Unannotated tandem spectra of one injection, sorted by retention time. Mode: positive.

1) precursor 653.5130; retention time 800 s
* 653.513: 100
* 651.494: 23
* 346.247: 7
* 650.473: 7
* 347.249: 4
* 345.244: 3
* 637.501: 3
* 297.252: 2
* 264.851: 2
* 217.169: 2
* 317.210: 2
* 117.091: 2
* 247.170: 2
* 419.871: 2
* 648.307: 2
* 634.538: 2
* 80.024: 2
* 650.254: 2
* 137.108: 2
* 650.637: 2
* 84.079: 2
* 307.270: 2
* 223.129: 2
* 233.110: 2
* 273.179: 2
* 650.950: 2
* 187.111: 1
* 235.130: 1

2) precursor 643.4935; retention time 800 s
* 641.546: 100
* 275.159: 64
* 643.491: 55
* 247.127: 32
* 489.357: 20
* 235.129: 19
* 221.119: 18
* 640.545: 18
* 249.152: 15
* 345.243: 14
* 475.332: 14
* 205.111: 9
* 264.175: 9
* 346.252: 9
* 576.496: 9
* 641.358: 9
* 490.364: 8
* 347.251: 7
* 448.265: 7
* 213.190: 7
* 248.157: 7
* 249.299: 7
* 253.855: 6
* 474.308: 6
* 640.490: 6
* 207.106: 6
* 210.147: 6
* 332.280: 6

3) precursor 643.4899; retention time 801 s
* 641.548: 100
* 643.494: 51
* 275.164: 37
* 641.484: 26
* 247.134: 23
* 345.245: 18
* 347.256: 14
* 223.132: 12
* 346.252: 9
* 248.136: 8
* 640.535: 7
* 389.231: 7
* 175.106: 7
* 363.259: 7
* 236.135: 7
* 623.421: 7
* 220.147: 6
* 108.093: 6
* 317.240: 6
* 147.115: 6
* 594.535: 6
* 600.996: 6
* 159.117: 6
* 207.108: 5
* 331.868: 5
* 235.127: 5
* 163.112: 5
* 517.402: 5

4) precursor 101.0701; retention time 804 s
* 101.070: 100
* 100.073: 15
* 100.116: 5

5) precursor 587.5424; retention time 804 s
* 587.548: 100
* 585.489: 16
* 584.501: 4
* 391.228: 3
* 585.685: 2
* 585.411: 2
* 320.852: 2
* 421.049: 2
* 545.570: 2
* 585.603: 2
* 276.166: 2
* 88.010: 2
* 115.962: 2
* 310.311: 2
* 573.522: 2
* 278.172: 2
* 179.179: 2
* 500.253: 2
* 471.407: 1
* 569.485: 1
* 527.469: 1
* 566.521: 1
* 579.307: 1
* 133.100: 1
* 184.885: 1
* 248.848: 1
* 264.271: 1
* 573.444: 1

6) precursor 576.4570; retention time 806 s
* 576.457: 100
* 164.918: 10
* 334.237: 9
* 573.442: 6
* 406.092: 4
* 573.499: 4
* 573.899: 4
* 573.397: 3
* 574.407: 3
* 557.488: 3
* 461.875: 3
* 427.372: 3
* 101.060: 2
* 573.556: 2
* 574.500: 2
* 335.293: 2
* 529.278: 2
* 437.726: 2
* 453.356: 2
* 469.338: 2
* 573.366: 2
* 515.964: 2
* 225.111: 2
* 265.174: 2
* 372.232: 2
* 574.474: 2
* 258.892: 2
* 279.256: 2

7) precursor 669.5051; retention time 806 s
* 669.505: 100
* 666.453: 8
* 667.558: 5
* 651.499: 3
* 445.300: 3
* 665.957: 3
* 263.158: 3
* 667.481: 3
* 619.096: 2
* 652.002: 2
* 330.255: 2
* 346.249: 2
* 666.213: 2
* 666.688: 2
* 609.631: 2
* 101.098: 2
* 653.509: 2
* 237.922: 2
* 277.164: 2
* 324.021: 2
* 610.440: 2
* 116.995: 2
* 527.368: 2
* 587.497: 2
* 628.772: 2
* 261.175: 2
* 264.150: 2
* 303.238: 2

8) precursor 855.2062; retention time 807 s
* 855.205: 100
* 710.210: 6
* 851.828: 6
* 852.264: 6
* 225.055: 6
* 812.985: 5
* 198.066: 5
* 287.001: 5
* 432.040: 5
* 281.127: 5
* 768.299: 5
* 330.992: 5
* 521.133: 5
* 638.112: 5
* 812.369: 5
* 181.014: 5
* 788.132: 5
* 796.033: 4
* 357.081: 4
* 373.106: 4
* 610.091: 4
* 821.031: 4
* 371.105: 4
* 555.370: 4
* 851.634: 4
* 684.540: 4
* 852.626: 4
* 852.907: 4

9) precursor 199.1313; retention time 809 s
* 199.132: 100
* 197.123: 12
* 111.080: 11

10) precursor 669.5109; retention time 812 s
* 669.507: 100
* 666.458: 18
* 667.558: 16
* 667.505: 16
* 666.957: 6
* 666.563: 4
* 295.982: 4
* 361.227: 4
* 259.138: 3
* 465.368: 3
* 470.120: 3
* 648.418: 3
* 666.688: 3
* 168.042: 3
* 108.088: 3
* 363.856: 3
* 652.502: 3
* 598.443: 3
* 86.068: 3
* 273.147: 3
* 666.206: 3
* 447.287: 2
* 504.193: 2
* 139.071: 2
* 215.150: 2
* 389.247: 2
* 194.129: 2
* 347.249: 2

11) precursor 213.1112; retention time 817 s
* 213.111: 100
* 130.087: 6

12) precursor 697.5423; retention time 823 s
* 697.540: 100
* 695.547: 25
* 632.493: 19
* 631.456: 14
* 695.497: 12
* 388.181: 11
* 115.088: 9
* 396.841: 9
* 648.725: 9
* 208.002: 8
* 184.064: 8
* 324.201: 8
* 360.745: 8
* 694.801: 8
* 268.141: 8
* 284.171: 8
* 694.550: 8
* 560.483: 7
* 694.584: 7
* 101.071: 7
* 215.155: 7
* 125.895: 7
* 695.234: 7
* 648.105: 6
* 571.505: 6
* 621.431: 6
* 354.262: 6
* 358.991: 6

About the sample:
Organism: Mus musculus
Acquired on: maXis
Preparation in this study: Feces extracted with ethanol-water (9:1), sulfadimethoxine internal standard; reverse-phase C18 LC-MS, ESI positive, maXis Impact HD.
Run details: treatment: high-fat diet; material: feces; strain: C57Bl/6; time: 11 months; extract: ethanol-water (9:1); health: HCC; antibiotics: none; method: reverse phase C18, ESI positive, maXis Impact HD
Dataset: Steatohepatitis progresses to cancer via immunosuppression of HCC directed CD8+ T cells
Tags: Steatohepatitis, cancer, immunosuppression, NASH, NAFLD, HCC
